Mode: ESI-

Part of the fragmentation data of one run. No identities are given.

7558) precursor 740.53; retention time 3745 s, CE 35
    277.28|9%
    278.44|4%
    279.24|69%
    280.17|13%
    281.18|100%
    282.27|15%
    476.24|15%
    477.28|3%
    478.17|7%
    504.31|5%
    604.52|5%
    630.96|7%
    670.77|7%
    671.68|4%
    675.29|3%
    692.83|4%
    694.01|4%
    695.14|5%

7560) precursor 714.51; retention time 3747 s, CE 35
    255.22|30%
    256.27|5%
    279.20|100%
    280.30|14%
    452.16|18%
    453.12|3%

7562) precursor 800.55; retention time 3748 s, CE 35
    730.38|4%
    740.30|100%
    741.42|28%
    753.40|4%
    754.70|3%

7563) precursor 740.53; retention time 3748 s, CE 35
    277.08|6%
    279.29|88%
    280.58|18%
    281.27|100%
    282.34|14%
    458.45|5%
    476.17|17%
    478.29|11%
    602.52|4%
    604.59|4%
    630.91|6%
    670.46|6%
    671.35|4%
    672.20|5%
    692.36|4%
    693.46|5%
    694.69|7%
    697.41|4%

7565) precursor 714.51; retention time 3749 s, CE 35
    255.23|29%
    256.30|5%
    279.19|100%
    280.25|19%
    452.13|14%
    453.19|3%

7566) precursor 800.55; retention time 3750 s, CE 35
    730.34|5%
    732.44|3%
    740.30|100%
    741.29|16%

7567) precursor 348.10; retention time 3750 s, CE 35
    206.94|94%
    208.00|5%
    278.86|5%
    290.93|35%
    304.01|100%
    305.19|8%

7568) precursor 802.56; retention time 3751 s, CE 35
    740.27|100%
    741.37|45%
    742.32|75%
    743.44|9%

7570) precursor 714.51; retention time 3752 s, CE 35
    255.14|30%
    256.19|4%
    279.16|100%
    280.15|14%
    452.19|18%
    453.25|4%

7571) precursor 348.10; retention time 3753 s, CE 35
    206.99|96%
    208.02|4%
    278.83|5%
    290.88|34%
    304.03|100%
    305.06|8%

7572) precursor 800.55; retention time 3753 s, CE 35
    730.39|3%
    740.36|100%
    741.31|24%

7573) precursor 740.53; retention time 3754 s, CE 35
    277.18|7%
    279.16|77%
    280.37|16%
    281.24|100%
    282.26|14%
    476.23|10%
    478.26|8%
    602.53|3%
    630.92|6%
    671.77|6%
    672.75|5%
    692.70|6%
    693.57|4%

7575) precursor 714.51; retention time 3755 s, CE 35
    255.17|35%
    256.22|3%
    279.21|100%
    280.31|15%
    452.09|17%
    453.27|3%

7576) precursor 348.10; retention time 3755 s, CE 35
    207.01|97%
    208.08|5%
    278.86|5%
    290.87|32%
    304.04|100%
    305.11|9%

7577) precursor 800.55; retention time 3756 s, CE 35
    730.35|4%
    740.28|100%
    741.35|23%

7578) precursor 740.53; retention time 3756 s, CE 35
    277.30|7%
    279.22|68%
    280.44|8%
    281.19|100%
    282.25|14%
    476.30|12%
    478.31|7%
    504.12|4%
    630.87|4%
    670.60|4%
    671.78|5%
    672.99|7%
    693.18|7%
    694.31|6%
    697.58|3%
    720.67|3%

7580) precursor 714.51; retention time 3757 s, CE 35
    255.22|26%
    256.28|4%
    279.22|100%
    280.26|19%
    452.27|17%

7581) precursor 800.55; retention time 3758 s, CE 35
    730.52|3%
    740.33|100%
    741.31|22%

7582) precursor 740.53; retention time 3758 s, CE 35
    277.23|8%
    279.16|71%
    280.14|13%
    281.17|100%
    282.22|16%
    476.25|15%
    478.18|10%
    504.09|4%
    670.61|9%
    671.88|3%
    672.69|8%
    692.73|5%
    693.66|6%
    695.02|3%
    721.09|3%
    722.18|4%

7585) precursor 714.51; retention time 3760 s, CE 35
    255.13|29%
    256.16|7%
    279.16|100%
    280.23|18%
    452.19|15%
    453.23|4%
    459.26|3%

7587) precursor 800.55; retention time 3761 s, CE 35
    730.32|3%
    740.31|100%
    741.38|23%

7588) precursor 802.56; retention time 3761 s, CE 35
    740.33|100%
    741.32|41%
    742.33|87%
    743.41|9%

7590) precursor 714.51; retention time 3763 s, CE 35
    255.21|30%
    256.24|4%
    279.19|100%
    280.26|18%
    452.11|20%
    453.21|4%

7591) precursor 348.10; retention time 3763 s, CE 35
    207.01|97%
    208.10|4%
    278.98|5%
    290.89|33%
    304.02|100%
    305.06|9%

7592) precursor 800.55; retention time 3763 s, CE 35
    730.49|4%
    740.31|100%
    741.30|20%

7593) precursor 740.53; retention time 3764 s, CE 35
    277.26|8%
    279.21|71%
    280.20|11%
    281.27|100%
    282.25|13%
    476.32|16%
    478.27|6%
    670.75|5%
    671.51|3%
    672.52|5%
    692.29|7%
    693.95|4%
    721.18|5%

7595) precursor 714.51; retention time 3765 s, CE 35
    255.16|27%
    279.16|100%
    280.19|16%
    452.15|14%
    453.26|4%
    476.09|3%

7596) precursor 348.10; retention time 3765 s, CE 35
    206.95|96%
    207.99|5%
    278.89|5%
    290.80|30%
    303.99|100%
    305.09|8%

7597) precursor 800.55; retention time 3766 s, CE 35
    730.36|3%
    740.27|100%
    741.31|22%

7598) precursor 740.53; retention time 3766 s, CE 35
    277.25|7%
    279.22|83%
    280.27|12%
    281.32|100%
    282.23|11%
    476.23|15%
    477.22|5%
    478.24|7%
    504.00|6%
    630.95|4%
    670.62|5%
    671.72|6%
    672.91|7%
    678.25|4%
    692.59|6%
    694.15|5%
    697.21|6%
    720.77|4%

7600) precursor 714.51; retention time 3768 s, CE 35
    255.29|31%
    256.28|3%
    279.15|100%
    280.19|17%
    452.16|18%
    476.10|3%

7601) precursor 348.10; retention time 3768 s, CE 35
    207.00|96%
    208.04|6%
    278.94|6%
    290.86|36%
    303.97|100%
    305.07|9%

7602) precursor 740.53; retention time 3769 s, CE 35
    277.29|5%
    279.17|81%
    280.14|8%
    281.19|100%
    282.21|15%
    476.15|23%
    478.22|10%
    479.22|4%
    604.12|3%
    630.77|4%
    670.82|4%
    672.82|8%
    692.34|4%
    693.13|7%
    694.12|8%
    697.49|5%

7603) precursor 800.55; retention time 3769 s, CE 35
    730.22|4%
    740.30|100%
    741.33|18%

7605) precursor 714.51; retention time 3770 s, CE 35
    255.19|24%
    279.17|100%
    280.24|13%
    452.24|17%

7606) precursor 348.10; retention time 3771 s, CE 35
    206.96|100%
    208.08|5%
    279.01|6%
    290.82|32%
    304.02|99%
    305.06|9%

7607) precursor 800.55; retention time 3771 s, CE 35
    730.35|5%
    738.21|4%
    739.68|5%
    740.29|100%
    741.31|25%

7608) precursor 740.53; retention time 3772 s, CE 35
    277.25|6%
    279.19|73%
    280.22|13%
    281.17|100%
    282.26|8%
    476.15|16%
    478.17|14%
    479.22|4%
    504.23|3%
    630.88|3%
    670.52|8%
    671.91|6%
    672.65|3%
    678.33|3%
    693.48|7%
    694.72|4%
    697.54|8%

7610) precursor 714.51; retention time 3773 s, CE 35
    255.20|25%
    256.30|4%
    279.15|100%
    280.23|14%
    452.15|14%

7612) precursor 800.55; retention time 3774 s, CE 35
    730.30|3%
    731.43|3%
    738.27|3%
    740.31|100%
    741.36|18%

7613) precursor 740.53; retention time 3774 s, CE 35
    277.23|8%
    279.18|78%
    280.24|9%
    281.18|100%
    282.18|18%
    476.19|23%
    477.25|5%
    478.40|6%
    602.73|3%
    630.89|4%
    670.55|4%
    671.18|5%
    678.29|3%
    693.64|7%
    697.68|4%

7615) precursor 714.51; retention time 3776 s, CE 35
    255.16|30%
    256.32|4%
    279.16|100%
    280.21|13%
    452.15|18%
    453.16|3%

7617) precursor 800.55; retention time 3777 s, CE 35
    730.41|4%
    740.29|100%
    741.42|20%
    753.12|3%

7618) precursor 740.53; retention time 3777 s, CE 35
    277.26|5%
    279.15|69%
    280.40|15%
    281.21|100%
    282.23|16%
    476.26|16%
    477.18|3%
    478.22|10%
    630.88|3%
    670.61|6%
    671.61|4%
    672.90|7%
    693.99|9%
    695.16|5%
    720.52|5%

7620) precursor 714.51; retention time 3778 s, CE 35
    255.31|28%
    279.15|100%
    280.18|18%
    452.21|18%
    453.11|3%

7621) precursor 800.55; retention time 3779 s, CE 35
    730.39|4%
    740.27|100%
    741.41|21%

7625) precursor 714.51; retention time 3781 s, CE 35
    255.19|27%
    256.31|5%
    279.17|100%
    280.25|13%
    452.18|16%

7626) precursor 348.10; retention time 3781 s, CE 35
    207.00|100%
    208.07|5%
    278.91|5%
    290.88|34%
    304.00|94%
    305.09|8%

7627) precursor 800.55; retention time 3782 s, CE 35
    730.36|4%
    740.30|100%
    741.42|23%

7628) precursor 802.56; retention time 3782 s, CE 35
    740.35|96%
    741.36|48%
    742.36|100%
    743.37|8%
    756.42|3%

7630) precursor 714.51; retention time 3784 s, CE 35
    255.21|28%
    256.22|4%
    279.15|100%
    280.27|13%
    452.13|17%
    453.24|4%

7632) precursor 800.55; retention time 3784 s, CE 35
    730.35|5%
    740.32|100%
    741.39|22%
    753.55|3%

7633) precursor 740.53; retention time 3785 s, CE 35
    277.13|10%
    278.49|4%
    279.24|84%
    280.27|14%
    281.19|100%
    282.33|19%
    458.30|5%
    476.25|15%
    477.11|4%
    478.19|8%
    479.71|3%
    654.50|4%
    671.07|9%
    672.22|5%
    692.49|4%
    694.64|5%
    697.63|5%

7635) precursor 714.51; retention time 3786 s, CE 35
    255.21|28%
    256.29|4%
    279.21|100%
    280.26|17%
    452.12|14%

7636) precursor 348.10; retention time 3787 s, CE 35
    206.94|100%
    208.10|5%
    278.83|7%
    280.82|3%
    290.80|43%
    304.03|100%
    304.95|8%

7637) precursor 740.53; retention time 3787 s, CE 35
    277.12|9%
    279.13|79%
    280.33|16%
    281.22|100%
    282.28|18%
    476.17|12%
    477.15|4%
    478.19|9%
    480.35|3%
    630.83|4%
    670.68|4%
    671.59|7%
    672.48|5%
    693.37|6%
    694.47|6%

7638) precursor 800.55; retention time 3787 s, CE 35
    730.40|3%
    740.31|100%
    741.32|21%

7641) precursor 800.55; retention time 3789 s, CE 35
    730.53|3%
    740.27|100%
    741.27|21%

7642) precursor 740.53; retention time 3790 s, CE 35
    277.16|11%
    278.29|5%
    279.23|72%
    280.24|8%
    281.21|100%
    282.30|23%
    458.42|3%
    460.24|4%
    476.34|15%
    477.53|4%
    478.28|13%
    504.21|4%
    670.97|10%
    671.93|3%
    672.68|6%
    673.56|4%
    693.81|6%
    697.34|4%

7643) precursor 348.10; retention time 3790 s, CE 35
    206.98|100%
    208.00|4%
    278.81|5%
    290.91|33%
    304.01|91%
    305.06|8%
